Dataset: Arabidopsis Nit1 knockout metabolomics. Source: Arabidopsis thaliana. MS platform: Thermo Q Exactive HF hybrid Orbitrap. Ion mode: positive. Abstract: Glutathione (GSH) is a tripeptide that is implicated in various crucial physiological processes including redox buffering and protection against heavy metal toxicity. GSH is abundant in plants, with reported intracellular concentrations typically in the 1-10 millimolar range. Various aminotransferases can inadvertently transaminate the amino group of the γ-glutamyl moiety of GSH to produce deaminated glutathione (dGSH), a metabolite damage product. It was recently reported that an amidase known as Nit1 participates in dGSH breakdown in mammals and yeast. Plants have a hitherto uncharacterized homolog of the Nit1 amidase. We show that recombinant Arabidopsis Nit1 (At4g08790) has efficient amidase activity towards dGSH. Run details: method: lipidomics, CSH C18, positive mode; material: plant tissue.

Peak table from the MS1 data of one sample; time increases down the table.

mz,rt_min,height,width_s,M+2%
698.6613,11.49,1.9e6,5,19
425.8021,11.49,1.2e6,5,-
244.4677,11.49,6.0e5,5,-
163.1331,11.50,1.9e6,27,-
214.1019,11.50,1.4e6,10,-
880.8345,11.52,5.2e5,3,-
323.1970,11.55,5.5e5,7,-
214.0743,11.56,6.9e5,18,-
413.2669,11.57,2.6e6,7,-
393.2912,11.57,5.2e5,7,-
191.0707,11.59,1.2e6,7,-
397.3835,11.59,8.8e5,4,-
209.0812,11.60,1.6e6,4,-
808.5503,11.60,1.0e6,5,-
917.8104,11.60,7.4e5,3,27
404.7786,11.61,9.1e5,4,-
492.4055,11.61,5.3e5,30,-
912.8547,11.61,3.6e6,4,26
891.7944,11.61,2.4e6,3,23
1059.0006,11.61,1.2e6,4,35
853.7784,11.61,9.1e5,2,30
630.5986,11.61,7.7e5,3,-
848.8232,11.62,5.0e6,4,21
613.5718,11.62,1.8e6,3,11
551.5558,11.62,1.0e6,3,-
809.5536,11.62,5.0e5,5,-
367.2679,11.62,1.1e6,97,-
1016.9177,11.65,4.2e6,5,28
746.6318,11.65,6.5e5,2,-
214.1015,11.66,1.3e6,12,-
175.1484,11.67,5.1e6,3,-
135.1170,11.67,4.3e6,4,-
259.2425,11.67,2.8e6,3,-
219.2111,11.67,2.8e6,4,-
189.1640,11.67,2.3e6,4,-
229.1955,11.67,2.2e6,4,-
217.1953,11.67,1.8e6,4,-
233.2269,11.67,1.7e6,4,-
313.2893,11.67,1.7e6,3,-
378.1765,11.67,1.3e6,2,-
360.8285,11.67,1.3e6,3,-
201.1640,11.67,9.2e5,3,-
165.1640,11.67,7.4e5,2,-
131.0857,11.67,6.9e5,2,-
447.3475,11.67,6.8e5,4,-
257.2267,11.68,4.2e6,4,-
181.1710,11.68,4.0e6,4,-
731.6601,11.68,3.9e6,6,-
203.1797,11.68,3.0e6,4,-
707.6723,11.68,2.9e6,4,-
149.1327,11.68,2.7e6,4,-
287.2738,11.68,2.6e6,3,-
386.3783,11.68,2.4e6,4,-
181.1762,11.68,2.4e6,4,-
205.1955,11.68,2.3e6,3,-
181.4218,11.68,2.3e6,4,-
247.2424,11.68,1.8e6,4,-
215.1798,11.68,1.7e6,5,-
133.1014,11.68,1.7e6,3,-
273.2579,11.68,1.7e6,4,-
285.2580,11.68,1.5e6,4,-
181.4269,11.68,1.4e6,4,-
299.2736,11.68,1.3e6,3,-
245.2268,11.68,1.2e6,2,-
193.1954,11.68,1.2e6,4,-
737.6962,11.68,1.1e6,2,-
301.2894,11.68,9.7e5,4,-
360.8359,11.68,9.5e5,3,-
179.1797,11.68,9.5e5,2,-
271.2424,11.68,9.4e5,3,-
163.1484,11.68,9.1e5,3,-
751.7085,11.68,8.4e5,4,-
261.2580,11.68,7.9e5,2,-
159.1170,11.68,7.4e5,4,-
145.1015,11.68,7.4e5,2,-
255.2114,11.68,6.9e5,2,-
938.8701,11.69,1.0e6,3,-
745.6274,11.69,1.3e6,3,-
378.1837,11.69,1.1e6,3,-
304.2136,11.70,8.7e5,4,-
732.6629,11.70,6.9e5,6,-
241.1954,11.70,6.2e5,4,-
836.8232,11.72,2.4e6,3,-
812.5806,11.72,1.2e6,4,-
912.8546,11.73,1.4e6,3,43
613.5721,11.73,1.1e6,2,-
931.8263,11.73,1.0e6,3,-
350.2547,11.73,5.9e5,16,-
406.7940,11.73,5.1e5,4,-
952.8861,11.74,5.0e6,4,36
413.8019,11.74,9.1e5,3,-
214.1057,11.76,5.8e5,11,-
698.6612,11.77,4.0e6,4,13
244.7210,11.77,1.4e6,4,-
477.4464,11.77,6.9e5,4,-
341.3210,11.77,6.0e5,3,-
1048.9824,11.77,5.9e5,3,55
1005.9147,11.77,1.4e6,4,-
244.9717,11.77,9.5e5,4,-
244.7290,11.77,8.0e5,3,-
244.9798,11.77,6.0e5,3,-
1041.8154,11.77,5.2e5,3,53
392.7785,11.79,1.5e6,4,-
999.8305,11.79,8.4e5,4,-
409.3838,11.79,4.9e5,6,-
784.5499,11.79,3.0e6,4,16
545.5090,11.79,1.5e6,4,-
1004.9179,11.79,6.5e5,3,-
875.8421,11.80,8.5e5,4,-
226.9517,11.82,6.0e5,14,-
216.9232,11.82,5.4e5,14,-
919.8257,11.83,3.0e6,3,28
413.2669,11.83,2.9e6,5,-
619.6187,11.83,2.4e6,4,-
874.8396,11.83,1.4e6,4,-
908.8661,11.83,1.1e6,3,29
324.2173,11.83,6.0e5,7,-
879.7947,11.83,5.5e5,3,-
971.8575,11.83,9.6e5,3,10
966.9019,11.84,4.0e6,3,30
302.1450,11.85,1.6e6,9,-
214.1021,11.86,1.4e6,16,-
279.1777,11.86,5.0e5,20,-
940.8863,11.89,2.4e6,3,30
1018.9336,11.89,5.8e5,3,41
1071.9598,11.89,5.6e5,3,-
874.8393,11.89,4.8e5,3,-
1049.9043,11.89,4.8e6,4,35
131.1626,11.89,2.9e6,24,-
766.7237,11.89,1.2e6,3,25
551.5561,11.89,8.1e5,4,-
850.8391,11.89,7.8e5,3,-
749.6973,11.90,3.3e6,3,17
824.8233,11.90,2.6e6,3,26
420.8098,11.90,5.6e5,3,-
840.6135,11.90,5.5e5,4,-
1065.8781,11.90,5.1e5,3,20
261.2324,11.90,5.1e5,3,-
613.5719,11.91,6.4e5,6,-
1127.0638,11.94,2.5e6,3,39
406.7943,11.95,5.1e5,6,-
369.3523,11.96,1.1e6,3,-
812.5812,11.96,8.3e5,4,-
864.8548,11.96,4.0e6,2,22
985.8730,11.96,2.8e6,2,20
1006.9378,11.96,2.1e6,2,47
238.7210,11.96,1.9e6,2,-
890.8708,11.96,1.7e6,3,34
477.4464,11.96,1.5e6,2,-
784.5497,11.96,1.5e6,2,-
238.9717,11.96,1.3e6,2,-
341.3209,11.96,1.2e6,2,-
392.7786,11.96,1.2e6,3,-
217.1953,11.96,1.1e6,2,-
381.3522,11.96,1.1e6,2,-
238.7288,11.96,1.0e6,2,-
327.3051,11.96,1.0e6,2,-
149.1328,11.96,9.6e5,2,-
409.3835,11.96,9.4e5,2,-
259.2424,11.96,8.5e5,2,-
238.9795,11.96,7.4e5,2,-
273.2583,11.96,7.1e5,2,-
599.5562,11.96,6.8e5,2,-
189.1641,11.96,6.7e5,3,-
205.1955,11.96,6.7e5,2,-
245.2255,11.96,6.4e5,2,-
203.1798,11.96,6.3e5,3,-
285.2583,11.96,6.3e5,2,-
463.4308,11.96,6.1e5,3,-
1024.9809,11.96,5.9e5,2,-
975.8306,11.96,5.4e5,3,-
163.1484,11.96,4.8e5,2,-
191.1796,11.96,4.8e5,3,-
619.6189,11.97,5.1e6,2,10
921.8414,11.97,1.2e6,3,-
636.6455,11.97,9.5e5,3,-
531.4932,11.97,5.6e5,2,-
395.3680,11.97,5.4e5,2,-
1017.7887,11.98,6.4e5,2,-
988.3068,12.00,6.2e5,2,-
950.8911,12.00,6.2e5,2,-
545.5094,12.01,9.8e5,3,-
1020.9490,12.01,3.1e6,3,33
868.6444,12.01,1.4e6,3,-
434.8256,12.01,1.3e6,2,-
279.1528,12.01,1.1e6,10,-
904.8849,12.01,1.1e6,3,21
999.8892,12.01,5.4e5,2,-
1054.7987,12.02,2.0e6,2,-
1054.2991,12.02,8.7e5,2,-
1051.9203,12.03,4.4e6,3,28
766.7238,12.03,2.2e6,3,19
261.7363,12.03,8.2e5,2,-
261.9871,12.03,6.0e5,3,-
968.9184,12.04,1.4e6,3,34
1024.8158,12.04,9.5e5,2,-
1073.9780,12.04,8.6e5,3,33
429.3734,12.04,5.3e5,3,-
964.9075,12.04,5.0e5,3,-
214.1017,12.04,1.2e6,4,-
687.6816,12.04,1.2e6,3,18
902.8708,12.05,8.0e5,4,-
1091.3086,12.06,3.2e6,2,-
852.8548,12.06,1.1e6,2,-
1061.8252,12.06,1.3e6,2,-
397.3837,12.07,6.7e5,2,-
1034.9651,12.07,5.1e5,2,-
1113.0115,12.08,2.6e6,3,43
214.1016,12.08,1.3e6,5,-
1013.9044,12.08,5.8e5,2,-
1128.3177,12.08,2.7e6,2,-
896.6752,12.08,1.7e6,2,19
429.3733,12.08,5.1e5,3,-
619.6187,12.09,5.1e6,2,13
681.6347,12.09,3.8e6,3,16
987.8889,12.09,1.9e6,2,-
698.6614,12.09,1.8e6,3,-
636.6453,12.09,1.6e6,2,-
448.8412,12.09,1.3e6,3,-
1098.8347,12.09,1.3e6,2,-
613.5720,12.09,7.8e5,3,-
1195.1274,12.09,5.9e5,2,-
947.8579,12.09,5.0e5,2,-
897.8411,12.10,1.1e6,2,-
868.6443,12.10,8.3e5,3,-
259.2423,12.10,5.3e5,3,-
1165.3267,12.12,4.0e6,2,-
1138.3418,12.12,1.5e6,2,-
445.3683,12.12,1.5e6,5,-
1135.8439,12.12,1.2e6,2,-
545.5093,12.12,1.1e6,3,-
1138.8418,12.12,9.3e5,2,-
434.8256,12.12,6.9e5,3,-
1053.9360,12.12,6.1e5,2,-
395.3678,12.12,5.7e5,2,-
149.1327,12.12,5.6e5,3,-
327.3051,12.12,5.1e5,4,-
1027.9204,12.12,2.6e6,2,32
766.7239,12.12,2.3e6,2,-
687.6816,12.12,1.6e6,3,14
932.9169,12.12,1.4e6,2,24
958.9320,12.12,6.9e5,2,-
1074.9957,12.12,6.7e5,2,-
704.7087,12.12,6.7e5,3,-
451.3578,12.12,6.6e5,2,-
255.7362,12.12,5.3e5,2,-
1172.8555,12.13,9.2e5,2,-
989.9029,12.13,6.2e5,2,-
535.4309,12.14,1.7e6,3,-
930.9010,12.14,6.5e5,3,-
462.8570,12.14,6.0e5,2,-
924.7060,12.14,5.0e5,2,-
1115.0276,12.15,3.2e6,2,31
130.1615,12.16,6.2e5,27,-
1036.9803,12.16,2.0e6,2,29
996.9493,12.16,1.3e6,3,37
896.6755,12.16,8.9e5,3,-
543.4936,12.16,8.7e5,5,-
946.9334,12.17,1.6e6,2,37
613.5721,12.17,1.0e6,3,10
446.3720,12.17,6.1e5,9,-
871.5751,12.17,5.0e5,3,-
920.9176,12.18,5.2e6,2,26
681.6350,12.18,1.4e6,2,-
619.6191,12.18,1.0e6,2,-
1015.9210,12.18,5.4e5,2,-
698.6621,12.18,5.3e5,3,-
1077.0122,12.19,3.4e6,2,-
397.3837,12.19,1.3e6,3,-
749.6972,12.19,1.2e6,4,-
1055.9521,12.19,5.3e5,3,-
766.7245,12.19,5.3e5,2,-
141.0006,12.20,4.5e6,59,-
214.0804,12.20,2.1e6,57,-
986.9644,12.20,2.0e6,3,27
687.6818,12.21,1.7e6,2,12
704.7091,12.21,6.2e5,2,-
958.9334,12.21,5.0e5,2,-
1091.0280,12.21,2.8e6,2,35
1117.0440,12.21,8.3e5,2,-
1024.9802,12.21,7.2e5,2,-
1065.0124,12.23,1.7e6,2,36
214.0743,12.23,7.4e5,66,-
998.9649,12.24,4.9e6,2,34
948.9488,12.25,1.5e6,2,-
1079.0274,12.26,4.0e6,2,26
1014.9969,12.26,6.9e5,2,-
988.9805,12.27,2.3e6,2,27
397.3835,12.27,1.0e6,3,-
850.6190,12.27,2.3e6,2,22
479.3935,12.27,1.9e6,39,-
492.4055,12.27,1.5e6,38,-
225.2096,12.27,1.2e6,33,-
1119.0582,12.27,8.8e5,2,44
1053.0114,12.27,8.3e5,2,80
613.5720,12.28,1.0e6,3,-
132.1385,12.28,8.6e5,41,-
279.1528,12.29,1.6e6,7,-
681.6348,12.29,2.7e6,2,16
1071.9823,12.29,8.0e5,2,-
698.6616,12.29,7.7e5,2,-
1107.0584,12.30,1.8e6,2,42
976.9806,12.30,9.4e5,2,30
627.5725,12.30,5.3e5,2,-
1081.0424,12.32,5.9e5,2,-
1017.0124,12.32,4.9e5,2,-
211.1940,12.32,1.6e6,34,-
367.3364,12.32,1.0e6,3,-
1055.0270,12.33,1.6e6,2,44
1100.0139,12.34,9.7e5,2,-
964.9810,12.34,7.8e5,2,-
681.6349,12.34,2.9e6,2,16
698.6615,12.34,1.2e6,2,-
121.6706,12.34,6.4e5,2,-
121.7821,12.34,5.6e5,2,-
1005.0113,12.35,2.4e6,2,-
543.4932,12.35,5.9e5,2,-
210.0844,12.35,5.5e5,2,-
1109.0756,12.36,7.9e5,2,-
1027.9799,12.37,4.8e6,2,31
1049.9618,12.37,4.1e6,3,29
659.6350,12.37,3.5e6,2,11
1115.0859,12.37,1.9e6,2,73
1129.1006,12.37,6.6e5,2,41
1083.0588,12.38,2.0e6,2,36
1033.0430,12.39,3.1e6,2,34
619.6186,12.39,8.0e5,2,-
749.6968,12.39,6.4e5,3,-
135.0840,12.39,5.2e5,14,-
478.3900,12.40,5.2e6,42,-
1137.1055,12.40,1.3e6,2,37
1177.1372,12.40,1.3e6,2,-
1073.0758,12.40,1.0e6,2,-
380.2801,12.42,2.4e6,34,-
1191.1523,12.42,2.4e6,2,50
1061.0747,12.43,1.0e6,2,33
1102.1090,12.45,1.1e6,3,-
1101.1056,12.45,1.0e6,2,-
130.1615,12.45,7.9e5,9,-
367.2680,12.47,2.9e6,39,-
1089.1057,12.47,1.3e6,1,-
1179.1519,12.47,1.2e6,3,52
352.2489,12.47,1.1e6,34,-
338.3422,12.47,8.6e5,28,-
338.2334,12.47,8.4e5,29,-
1029.9020,12.47,7.8e5,2,-
265.1441,12.47,7.5e5,18,-
121.0287,12.47,6.0e5,26,-
381.2838,12.47,5.9e5,34,-
857.7392,12.47,5.4e5,2,-
283.2750,12.47,5.7e5,44,-
1129.1365,12.47,4.9e5,2,-
141.0007,12.48,4.5e6,26,-
209.0812,12.51,3.8e6,3,-
191.0707,12.51,3.3e6,4,-
159.0113,12.51,1.7e6,33,-
167.0342,12.51,1.4e6,12,-
532.4404,12.51,8.5e5,28,-
279.1456,12.52,8.5e5,24,-
163.1331,12.54,2.0e6,55,-
213.1913,12.54,9.5e5,22,-
279.1415,12.54,9.2e5,42,-
214.1091,12.55,5.2e5,18,-
131.1626,12.56,4.4e6,21,-
393.2911,12.57,9.9e5,29,-
149.0307,12.57,6.3e5,8,-
151.0277,12.57,5.3e5,29,-
214.0706,12.61,5.3e5,4,-
236.0722,12.66,3.2e6,23,-
232.1199,12.66,1.4e6,156,-
233.1126,12.66,6.9e5,68,-
579.2939,12.66,4.9e5,5,-
414.2704,12.67,1.1e6,10,-
277.9110,12.67,5.4e5,13,-
132.1385,12.68,1.2e6,20,-
131.1626,12.68,4.6e6,5,-
323.1971,12.68,1.2e6,20,-
144.1750,12.68,1.1e6,54,-
206.8943,12.68,5.4e5,3,-
413.2670,12.69,4.1e6,10,-
156.1134,12.69,2.1e6,14,-
216.9230,12.70,3.1e6,3,-
247.1670,12.70,3.0e6,3,-
352.8982,12.70,1.1e6,3,-
218.9202,12.70,1.0e6,3,-
488.8732,12.70,9.5e5,2,-
129.1025,12.70,7.2e5,21,-
178.0954,12.70,5.7e5,3,-
478.8443,12.70,5.2e5,2,-
362.9270,12.71,3.0e6,2,-
430.9145,12.71,2.6e6,2,-
317.1156,12.71,2.4e6,3,-
498.9020,12.71,1.8e6,2,-
294.9395,12.71,1.4e6,2,-
420.8857,12.71,1.3e6,2,-
158.9643,12.71,1.1e6,3,-
566.8897,12.71,9.7e5,2,-
556.8611,12.71,7.1e5,2,-
429.2408,12.71,6.7e5,2,-
242.9260,12.71,5.0e5,2,-
